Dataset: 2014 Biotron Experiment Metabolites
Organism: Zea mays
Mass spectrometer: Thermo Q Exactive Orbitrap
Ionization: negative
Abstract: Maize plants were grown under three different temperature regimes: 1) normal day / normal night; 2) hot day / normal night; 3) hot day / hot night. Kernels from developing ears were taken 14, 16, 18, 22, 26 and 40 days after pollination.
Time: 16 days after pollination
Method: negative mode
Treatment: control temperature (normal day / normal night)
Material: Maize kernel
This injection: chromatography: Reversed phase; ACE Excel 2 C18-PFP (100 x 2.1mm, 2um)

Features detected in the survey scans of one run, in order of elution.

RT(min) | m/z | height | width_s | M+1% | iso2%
1.78 | 102.956 | 2.0e5 | 28 | - | -
1.78 | 310.931 | 1.6e5 | 26 | - | -
1.78 | 312.943 | 1.2e5 | 35 | - | -
1.78 | 258.916 | 1.1e5 | 28 | - | -
1.78 | 196.941 | 9.6e4 | 31 | - | -
1.78 | 144.942 | 6.9e4 | 31 | - | -
1.78 | 326.904 | 6.3e4 | 24 | - | -
1.78 | 378.919 | 6.3e4 | 19 | - | -
1.78 | 186.965 | 5.5e4 | 35 | - | -
1.78 | 226.927 | 5.4e4 | 28 | - | -
1.78 | 146.947 | 5.3e4 | 16 | - | -
1.78 | 232.903 | 5.3e4 | 35 | - | -
1.78 | 208.947 | 5.1e4 | 30 | - | -
1.78 | 188.933 | 4.5e4 | 28 | - | -
1.78 | 166.924 | 4.1e4 | 16 | - | -
1.78 | 256.901 | 3.8e4 | 23 | - | -
1.78 | 238.931 | 3.6e4 | 25 | - | -
1.78 | 232.915 | 3.5e4 | 21 | - | -
1.78 | 430.013 | 3.5e4 | 8 | - | -
1.78 | 181.977 | 3.1e4 | 18 | - | -
1.78 | 372.902 | 3.0e4 | 15 | - | -
1.78 | 150.983 | 2.6e4 | 14 | - | -
1.78 | 160.976 | 2.5e4 | 16 | - | -
1.78 | 384.936 | 2.5e4 | 11 | - | -
1.78 | 202.942 | 2.3e4 | 23 | - | -
1.79 | 482.029 | 2.5e5 | 10 | 19 | -
1.79 | 240.928 | 8.5e4 | 28 | - | -
1.79 | 104.953 | 7.0e4 | 30 | - | -
1.79 | 404.013 | 6.0e4 | 8 | - | -
1.79 | 114.990 | 5.2e4 | 30 | - | -
1.79 | 453.988 | 4.1e4 | 11 | - | -
1.79 | 129.976 | 3.4e4 | 6 | - | -
1.79 | 424.920 | 3.3e4 | 10 | - | -
1.79 | 526.019 | 2.9e4 | 6 | - | -
1.79 | 314.932 | 2.8e4 | 6 | - | -
1.79 | 284.917 | 2.5e4 | 4 | - | -
1.79 | 328.894 | 2.3e4 | 13 | - | -
1.79 | 472.000 | 2.3e4 | 7 | - | -
1.80 | 248.960 | 3.2e5 | 26 | - | -
1.80 | 458.037 | 1.9e5 | 8 | 17 | -
1.80 | 158.978 | 1.2e5 | 33 | - | -
1.80 | 84.990 | 1.1e5 | 34 | - | -
1.80 | 316.948 | 1.1e5 | 23 | - | -
1.80 | 188.913 | 9.5e4 | 33 | - | -
1.80 | 246.945 | 7.8e4 | 26 | - | -
1.80 | 232.944 | 7.7e4 | 19 | - | -
1.80 | 200.933 | 6.8e4 | 28 | - | -
1.80 | 262.935 | 6.8e4 | 26 | - | -
1.80 | 152.958 | 6.5e4 | 34 | - | -
1.80 | 504.013 | 6.0e4 | 9 | - | -
1.80 | 128.981 | 6.0e4 | 32 | - | -
1.80 | 715.099 | 5.6e4 | 8 | 34 | -
1.80 | 231.932 | 5.6e4 | 33 | 25 | -
1.80 | 198.918 | 5.2e4 | 28 | - | -
1.80 | 544.001 | 4.8e4 | 8 | - | -
1.80 | 150.963 | 3.4e4 | 13 | - | -
1.80 | 154.928 | 3.4e4 | 24 | - | -
1.80 | 290.088 | 3.1e4 | 14 | - | -
1.80 | 227.018 | 3.0e4 | 6 | - | -
1.80 | 570.010 | 2.8e4 | 7 | - | -
1.80 | 196.894 | 2.8e4 | 19 | - | -
1.80 | 497.999 | 2.7e4 | 8 | - | -
1.80 | 88.965 | 2.6e4 | 18 | - | -
1.80 | 521.980 | 2.3e4 | 10 | - | -
1.80 | 157.979 | 2.3e4 | 9 | - | -
1.81 | 196.023 | 3.3e5 | 8 | - | -
1.81 | 436.052 | 3.1e5 | 10 | 15 | -
1.81 | 146.961 | 1.5e5 | 30 | - | -
1.81 | 92.007 | 1.5e5 | 37 | - | -
1.81 | 218.946 | 1.3e5 | 34 | - | -
1.81 | 476.013 | 1.1e5 | 10 | 15 | -
1.81 | 444.033 | 1.0e5 | 15 | - | -
1.81 | 306.925 | 1.0e5 | 38 | - | -
1.81 | 88.990 | 9.4e4 | 4 | - | -
1.81 | 693.120 | 9.1e4 | 9 | 30 | -
1.81 | 175.960 | 8.3e4 | 28 | - | -
1.81 | 224.962 | 7.2e4 | 26 | - | -
1.81 | 466.013 | 6.9e4 | 11 | - | -
1.81 | 264.010 | 6.3e4 | 6 | - | -
1.81 | 248.920 | 5.6e4 | 23 | - | -
1.81 | 308.914 | 5.5e4 | 26 | - | -
1.81 | 266.924 | 5.2e4 | 31 | - | -
1.81 | 436.025 | 5.1e4 | 7 | - | -
1.81 | 178.949 | 5.1e4 | 28 | - | -
1.81 | 445.981 | 4.8e4 | 9 | - | -
1.81 | 334.909 | 4.8e4 | 21 | - | -
1.81 | 144.923 | 3.7e4 | 8 | - | -
1.81 | 470.152 | 3.4e4 | 7 | - | -
1.81 | 410.025 | 3.1e4 | 10 | - | -
1.81 | 185.994 | 2.9e4 | 4 | - | -
1.81 | 97.029 | 2.5e4 | 6 | - | -
1.81 | 286.933 | 2.5e4 | 10 | - | -
1.81 | 194.925 | 2.5e4 | 4 | - | -
1.83 | 171.941 | 6.5e4 | 23 | - | -
1.83 | 304.915 | 5.2e4 | 29 | - | -
1.83 | 288.120 | 4.7e4 | 12 | - | -
1.83 | 257.994 | 3.8e4 | 7 | - | -
1.83 | 240.012 | 3.7e4 | 6 | - | -
1.83 | 118.014 | 3.7e4 | 10 | - | -
1.83 | 284.869 | 2.7e4 | 7 | - | -
1.83 | 204.087 | 2.7e4 | 9 | - | -
1.83 | 392.061 | 2.6e4 | 9 | - | -
1.84 | 170.921 | 4.9e4 | 33 | - | -
1.84 | 203.020 | 3.3e4 | 6 | - | -
1.84 | 219.892 | 3.2e4 | 5 | - | -
1.84 | 89.074 | 3.1e4 | 20 | - | -
1.84 | 325.981 | 2.8e4 | 21 | - | -
1.84 | 88.900 | 2.5e4 | 19 | - | -
1.84 | 111.031 | 2.5e4 | 45 | - | -
1.85 | 582.047 | 1.2e5 | 6 | - | -
1.85 | 174.041 | 3.2e4 | 11 | - | -
1.85 | 178.984 | 2.7e4 | 21 | - | -
1.86 | 555.116 | 4.8e4 | 13 | - | -
1.88 | 190.742 | 2.6e5 | 6 | - | -
1.88 | 520.084 | 1.1e5 | 12 | - | -
1.88 | 752.087 | 4.5e4 | 3 | - | -
1.88 | 734.096 | 4.0e4 | 5 | - | -
1.89 | 408.956 | 6.4e4 | 16 | - | -
1.89 | 170.961 | 5.3e4 | 11 | - | -
1.89 | 358.949 | 2.3e4 | 4 | - | -
1.90 | 324.978 | 2.5e5 | 24 | - | -
1.90 | 505.989 | 1.9e5 | 78 | - | -
1.90 | 318.961 | 1.1e5 | 11 | - | -
1.90 | 774.067 | 5.3e4 | 6 | - | -
1.90 | 510.992 | 3.8e4 | 12 | - | -
1.90 | 213.013 | 2.3e4 | 10 | - | -
1.91 | 89.991 | 2.0e5 | 62 | - | -
1.91 | 324.931 | 8.8e4 | 16 | - | -
1.91 | 334.934 | 6.6e4 | 8 | - | -
1.91 | 538.987 | 6.5e4 | 5 | - | -
1.91 | 542.066 | 5.4e4 | 7 | - | -
1.92 | 288.988 | 1.3e5 | 16 | - | -
1.92 | 414.974 | 1.0e5 | 11 | - | -
1.92 | 364.027 | 5.4e4 | 4 | - | -
1.92 | 510.959 | 5.0e4 | 5 | - | -
1.92 | 235.008 | 2.3e4 | 6 | - | -
1.93 | 342.045 | 1.1e5 | 12 | - | -
1.93 | 169.012 | 5.5e4 | 8 | - | -
1.93 | 429.990 | 2.3e4 | 6 | - | -
1.95 | 289.936 | 5.4e4 | 11 | - | -
1.95 | 145.062 | 2.3e4 | 22 | - | -
1.96 | 88.012 | 6.0e4 | 4 | - | -
1.96 | 537.036 | 5.4e4 | 9 | - | -
1.96 | 449.996 | 5.2e4 | 14 | - | -
1.97 | 248.979 | 2.3e5 | 21 | - | -
1.97 | 515.054 | 1.1e5 | 14 | - | -
1.97 | 368.962 | 6.1e4 | 10 | - | -
1.97 | 296.990 | 5.1e4 | 11 | - | -
1.97 | 280.916 | 2.8e4 | 8 | - | -
1.98 | 450.968 | 5.8e4 | 5 | - | -
1.98 | 480.928 | 5.2e4 | 11 | - | -
1.98 | 251.951 | 2.6e4 | 12 | - | -
1.98 | 518.966 | 2.4e4 | 14 | - | -
1.99 | 436.965 | 2.1e5 | 14 | - | -
1.99 | 300.947 | 1.6e5 | 17 | - | -
1.99 | 312.927 | 1.5e5 | 22 | - | -
1.99 | 294.992 | 1.5e5 | 16 | - | -
1.99 | 130.051 | 9.9e4 | 17 | - | -
1.99 | 662.999 | 9.1e4 | 11 | - | -
1.99 | 662.951 | 4.7e4 | 11 | - | -
1.99 | 849.015 | 4.0e4 | 9 | - | -
2.00 | 442.977 | 2.7e5 | 15 | 17 | -
2.00 | 613.020 | 2.4e5 | 12 | 26 | -
2.00 | 310.968 | 1.9e5 | 16 | - | -
2.00 | 448.945 | 1.7e5 | 14 | - | -
2.00 | 635.001 | 1.6e5 | 12 | - | -
2.00 | 833.043 | 8.9e4 | 5 | - | -
2.00 | 146.046 | 7.7e4 | 4 | - | -
2.00 | 429.016 | 6.1e4 | 9 | - | -
2.00 | 232.989 | 5.9e4 | 14 | - | -
2.00 | 298.953 | 5.7e4 | 12 | - | -
2.00 | 380.914 | 5.6e4 | 4 | - | -
2.00 | 468.951 | 5.2e4 | 11 | - | -
2.00 | 381.030 | 4.7e4 | 13 | - | -
2.00 | 640.970 | 4.5e4 | 9 | - | -
2.00 | 239.019 | 3.1e4 | 13 | - | -
2.00 | 503.005 | 2.8e4 | 12 | - | -
2.02 | 290.945 | 2.8e5 | 18 | - | -
2.02 | 641.021 | 2.2e5 | 13 | 34 | -
2.02 | 428.988 | 1.7e5 | 15 | - | -
2.02 | 458.948 | 1.6e5 | 14 | - | -
2.02 | 650.973 | 8.0e4 | 9 | - | -
2.02 | 359.047 | 6.9e4 | 7 | - | -
2.02 | 849.004 | 5.9e4 | 8 | - | -
2.02 | 425.967 | 5.0e4 | 4 | - | -
2.03 | 217.015 | 2.9e5 | 18 | - | -
2.03 | 218.015 | 2.3e5 | 13 | - | -
2.03 | 326.946 | 9.2e4 | 15 | - | -
2.03 | 216.019 | 7.4e4 | 16 | - | -
2.03 | 130.998 | 7.2e4 | 19 | - | -
2.03 | 656.985 | 6.8e4 | 6 | - | -
2.03 | 464.960 | 6.1e4 | 10 | - | -
2.03 | 390.944 | 6.1e4 | 4 | - | -
2.03 | 424.968 | 4.8e4 | 13 | - | -
2.03 | 435.959 | 2.7e4 | 12 | - | -
2.03 | 628.994 | 2.7e4 | 9 | - | -
2.04 | 254.990 | 3.0e5 | 16 | - | -
2.04 | 85.029 | 2.9e5 | 13 | - | -
2.04 | 524.985 | 1.5e5 | 14 | - | -
2.04 | 554.075 | 1.2e5 | 11 | - | -
2.04 | 576.060 | 8.4e4 | 9 | - | -
2.04 | 407.006 | 6.2e4 | 8 | - | -
2.04 | 293.996 | 5.3e4 | 4 | - | -
2.04 | 285.942 | 4.9e4 | 14 | - | -
2.04 | 437.968 | 4.5e4 | 12 | - | -
2.04 | 250.952 | 4.4e4 | 16 | - | -
2.04 | 546.966 | 2.3e4 | 16 | - | -
2.05 | 428.013 | 1.7e5 | 16 | - | -
2.05 | 190.750 | 1.5e5 | 12 | - | -
2.05 | 517.005 | 1.3e5 | 14 | - | -
2.05 | 470.975 | 5.5e4 | 7 | - | -
2.06 | 191.294 | 2.8e5 | 18 | - | -
2.06 | 281.992 | 1.3e5 | 26 | 33 | -
2.06 | 214.006 | 1.2e5 | 19 | - | -
2.06 | 261.012 | 4.9e4 | 11 | - | -
2.06 | 449.948 | 4.3e4 | 3 | - | -
2.06 | 672.955 | 3.9e4 | 5 | - | -
2.06 | 174.041 | 2.3e4 | 11 | - | -
2.07 | 320.935 | 7.9e4 | 21 | - | -
2.07 | 253.948 | 4.3e4 | 14 | - | -
2.07 | 366.940 | 4.2e4 | 10 | - | -
2.07 | 566.049 | 3.6e4 | 8 | - | -
2.09 | 158.994 | 2.1e5 | 8 | - | -
2.09 | 386.950 | 4.0e4 | 7 | - | -
2.09 | 230.983 | 3.6e4 | 21 | - | -
2.10 | 342.959 | 2.6e5 | 23 | - | -
2.10 | 270.960 | 1.1e5 | 23 | - | -
2.10 | 370.959 | 9.6e4 | 16 | - | -
2.10 | 368.935 | 4.9e4 | 6 | - | -
2.10 | 244.939 | 4.4e4 | 18 | - | -
2.10 | 215.007 | 3.1e4 | 5 | - | -
2.11 | 329.013 | 1.4e5 | 9 | 10 | -
2.11 | 364.940 | 1.3e5 | 27 | - | -
2.11 | 310.979 | 1.3e5 | 30 | - | -
2.11 | 375.018 | 9.7e4 | 9 | - | -
2.11 | 296.953 | 9.6e4 | 23 | - | -
2.11 | 205.034 | 8.3e4 | 13 | - | -
2.11 | 302.970 | 4.2e4 | 9 | - | -
2.12 | 384.032 | 5.6e4 | 11 | - | -
2.12 | 432.930 | 4.4e4 | 12 | - | -
2.12 | 160.061 | 3.2e4 | 12 | - | -
2.14 | 71.013 | 1.5e5 | 12 | - | -
2.14 | 430.940 | 3.3e4 | 22 | - | -
2.14 | 226.064 | 3.3e4 | 17 | - | -
2.14 | 506.990 | 2.5e4 | 12 | - | -
2.15 | 126.979 | 8.9e4 | 13 | - | -
2.15 | 332.961 | 8.9e4 | 19 | - | -
2.15 | 231.932 | 5.9e4 | 16 | - | -
2.15 | 127.040 | 4.7e4 | 13 | - | -
2.15 | 350.995 | 3.9e4 | 8 | - | -
2.15 | 418.981 | 3.6e4 | 6 | - | -
2.15 | 430.038 | 3.6e4 | 5 | - | -
2.15 | 452.018 | 3.1e4 | 4 | - | -
2.15 | 219.892 | 2.7e4 | 12 | - | -
2.15 | 194.925 | 2.6e4 | 12 | - | -
2.15 | 330.923 | 2.6e4 | 14 | - | -
2.15 | 163.061 | 2.5e4 | 4 | - | -
2.16 | 137.036 | 1.3e5 | 8 | - | -
2.16 | 233.029 | 7.5e4 | 9 | - | -
2.16 | 455.102 | 7.3e4 | 15 | - | -
2.16 | 272.987 | 6.3e4 | 9 | - | -
2.16 | 388.921 | 3.7e4 | 14 | - | -
2.16 | 338.946 | 3.6e4 | 11 | - | -
2.16 | 295.103 | 3.5e4 | 14 | - | -
2.16 | 154.928 | 3.0e4 | 12 | - | -
2.16 | 343.962 | 2.8e4 | 5 | - | -
2.16 | 424.975 | 2.8e4 | 61 | - | -
2.16 | 397.000 | 2.6e4 | 6 | - | -
2.16 | 195.050 | 2.6e4 | 6 | - | -
2.16 | 163.013 | 2.4e4 | 10 | - | -
2.16 | 568.914 | 2.4e4 | 5 | - | -
2.17 | 75.008 | 2.0e5 | 14 | - | -
2.17 | 244.961 | 9.3e4 | 9 | - | -
2.17 | 232.915 | 3.7e4 | 9 | - | -
2.17 | 438.945 | 3.1e4 | 12 | - | -
2.17 | 226.981 | 2.7e4 | 8 | - | -
2.17 | 357.104 | 2.6e4 | 13 | - | -
2.18 | 162.013 | 8.4e4 | 10 | - | -
2.18 | 142.999 | 4.9e4 | 8 | - | -
2.18 | 468.128 | 4.3e4 | 12 | - | -
2.18 | 204.973 | 3.9e4 | 10 | - | -
2.18 | 135.031 | 3.6e4 | 9 | - | -
2.18 | 234.963 | 3.3e4 | 6 | - | -
2.18 | 173.937 | 2.9e4 | 9 | - | -
2.18 | 137.024 | 2.8e4 | 15 | - | -
2.18 | 302.897 | 2.6e4 | 12 | - | -
2.19 | 144.942 | 7.7e4 | 16 | - | -
2.19 | 272.959 | 6.7e4 | 16 | - | -
2.19 | 320.886 | 4.0e4 | 9 | - | -
2.19 | 340.946 | 3.7e4 | 9 | - | -
2.19 | 157.012 | 2.6e4 | 7 | - | -
2.19 | 408.932 | 2.4e4 | 9 | - | -
2.19 | 136.986 | 2.3e4 | 4 | - | -
2.21 | 178.958 | 8.3e4 | 12 | - | -
2.21 | 172.962 | 4.6e4 | 9 | - | -
2.21 | 154.946 | 4.6e4 | 14 | - | -
2.21 | 176.960 | 3.7e4 | 13 | - | -
2.21 | 314.932 | 3.6e4 | 9 | - | -
2.21 | 204.902 | 2.8e4 | 13 | - | -
2.21 | 210.986 | 2.6e4 | 5 | - | -
2.21 | 284.917 | 2.4e4 | 10 | - | -
2.22 | 152.979 | 2.8e5 | 16 | - | -
2.22 | 102.956 | 2.1e5 | 13 | - | -
2.22 | 164.927 | 1.1e5 | 14 | - | -
2.22 | 224.962 | 8.0e4 | 14 | - | -
2.22 | 262.936 | 7.0e4 | 15 | - | -
2.22 | 204.957 | 6.7e4 | 12 | - | -
2.22 | 178.948 | 5.6e4 | 11 | - | -
2.22 | 186.930 | 5.0e4 | 10 | - | -
2.22 | 102.949 | 4.7e4 | 12 | - | -
2.22 | 268.953 | 3.5e4 | 6 | - | -
2.22 | 132.030 | 3.5e4 | 23 | - | -
2.22 | 440.888 | 2.3e4 | 5 | - | -
2.22 | 150.983 | 2.3e4 | 8 | - | -
2.23 | 258.916 | 1.2e5 | 12 | - | -
2.23 | 226.927 | 6.1e4 | 12 | - | -
2.23 | 254.927 | 4.8e4 | 9 | - | -
2.23 | 372.901 | 3.4e4 | 7 | - | -
2.23 | 222.919 | 3.4e4 | 13 | - | -
2.23 | 144.923 | 3.0e4 | 14 | - | -
2.23 | 124.984 | 2.6e4 | 10 | - | -
2.23 | 171.028 | 2.5e4 | 8 | - | -
2.23 | 392.965 | 2.5e4 | 16 | - | -
2.23 | 376.901 | 2.4e4 | 8 | - | -
2.23 | 226.917 | 2.4e4 | 12 | - | -
2.23 | 136.910 | 2.4e4 | 12 | - | -
2.23 | 220.924 | 2.3e4 | 10 | - | -
2.24 | 146.961 | 1.5e5 | 15 | - | -
2.24 | 164.948 | 9.6e4 | 15 | - | -
2.24 | 232.943 | 9.4e4 | 12 | - | -
2.24 | 197.939 | 9.2e4 | 15 | - | -
2.24 | 178.978 | 9.0e4 | 15 | - | -
2.24 | 188.914 | 7.9e4 | 15 | - | -
2.24 | 378.919 | 7.4e4 | 11 | - | -
2.24 | 215.032 | 6.9e4 | 9 | - | -
2.24 | 199.936 | 6.9e4 | 13 | - | -
2.24 | 114.990 | 6.2e4 | 15 | - | -
2.24 | 188.933 | 4.8e4 | 12 | - | -
2.24 | 128.947 | 3.8e4 | 15 | - | -
2.24 | 206.973 | 3.8e4 | 12 | - | -
2.24 | 166.924 | 3.6e4 | 11 | - | -
2.24 | 226.966 | 3.5e4 | 10 | - | -
2.24 | 377.086 | 3.5e4 | 11 | - | -
2.24 | 328.894 | 2.7e4 | 4 | - | -
2.24 | 446.905 | 2.4e4 | 11 | - | -
2.24 | 130.014 | 2.3e4 | 5 | - | -
2.25 | 310.931 | 1.9e5 | 13 | - | -
2.25 | 316.948 | 1.4e5 | 10 | - | -
2.25 | 201.038 | 9.8e4 | 6 | - | -
2.25 | 240.928 | 9.4e4 | 12 | - | -
2.25 | 196.941 | 9.4e4 | 20 | - | -
2.25 | 246.945 | 8.8e4 | 10 | - | -
2.25 | 104.953 | 8.5e4 | 12 | - | -
2.25 | 230.955 | 7.7e4 | 13 | - | -
2.25 | 326.904 | 7.1e4 | 12 | - | -
2.25 | 200.933 | 7.1e4 | 16 | - | -
2.25 | 308.913 | 7.1e4 | 12 | - | -
2.25 | 248.920 | 5.6e4 | 15 | - | -
2.25 | 334.910 | 5.4e4 | 12 | - | -
2.25 | 304.914 | 5.1e4 | 12 | - | -
2.25 | 198.918 | 5.1e4 | 16 | - | -
2.25 | 128.975 | 5.0e4 | 9 | - | -
2.25 | 146.947 | 4.3e4 | 12 | - | -
2.25 | 238.931 | 4.2e4 | 10 | - | -
2.25 | 384.935 | 4.0e4 | 9 | - | -
2.25 | 256.901 | 3.9e4 | 16 | - | -
2.25 | 394.889 | 3.5e4 | 10 | - | -
2.25 | 217.048 | 3.4e4 | 7 | - | -
2.25 | 129.976 | 3.3e4 | 7 | - | -
2.25 | 284.025 | 3.3e4 | 7 | - | -
2.25 | 238.878 | 2.5e4 | 14 | - | -
2.25 | 142.947 | 2.4e4 | 8 | - | -
2.27 | 218.946 | 1.3e5 | 15 | - | -
2.27 | 84.990 | 1.0e5 | 15 | - | -
2.27 | 215.053 | 5.9e4 | 4 | - | -
2.27 | 171.941 | 5.5e4 | 12 | - | -
2.27 | 266.923 | 5.5e4 | 13 | - | -
2.27 | 266.906 | 2.5e4 | 10 | - | -
2.27 | 201.002 | 2.3e4 | 9 | - | -
2.28 | 188.056 | 3.9e4 | 9 | - | -
2.28 | 196.894 | 3.3e4 | 9 | - | -
2.28 | 130.087 | 3.2e4 | 8 | - | -
2.28 | 276.017 | 3.1e4 | 7 | - | -
2.29 | 404.935 | 4.1e4 | 4 | - | -
2.29 | 232.988 | 3.4e4 | 11 | - | -
2.29 | 259.022 | 2.9e4 | 23 | - | -
2.30 | 255.012 | 5.1e4 | 6 | - | -
2.30 | 334.930 | 4.4e4 | 5 | - | -
2.30 | 393.534 | 4.1e4 | 8 | - | -
2.30 | 742.064 | 2.4e4 | 9 | - | -
2.32 | 368.977 | 1.5e5 | 15 | - | -
2.32 | 527.969 | 4.1e4 | 14 | - | -
2.32 | 301.018 | 3.7e4 | 6 | - | -
2.32 | 144.992 | 2.7e4 | 24 | - | -
2.32 | 123.020 | 2.7e4 | 12 | - | -
2.33 | 142.051 | 7.8e4 | 15 | - | -
2.33 | 282.916 | 4.9e4 | 13 | - | -
2.33 | 508.982 | 4.6e4 | 4 | - | -
2.33 | 486.064 | 4.1e4 | 8 | - | -
2.33 | 514.999 | 3.8e4 | 9 | - | -
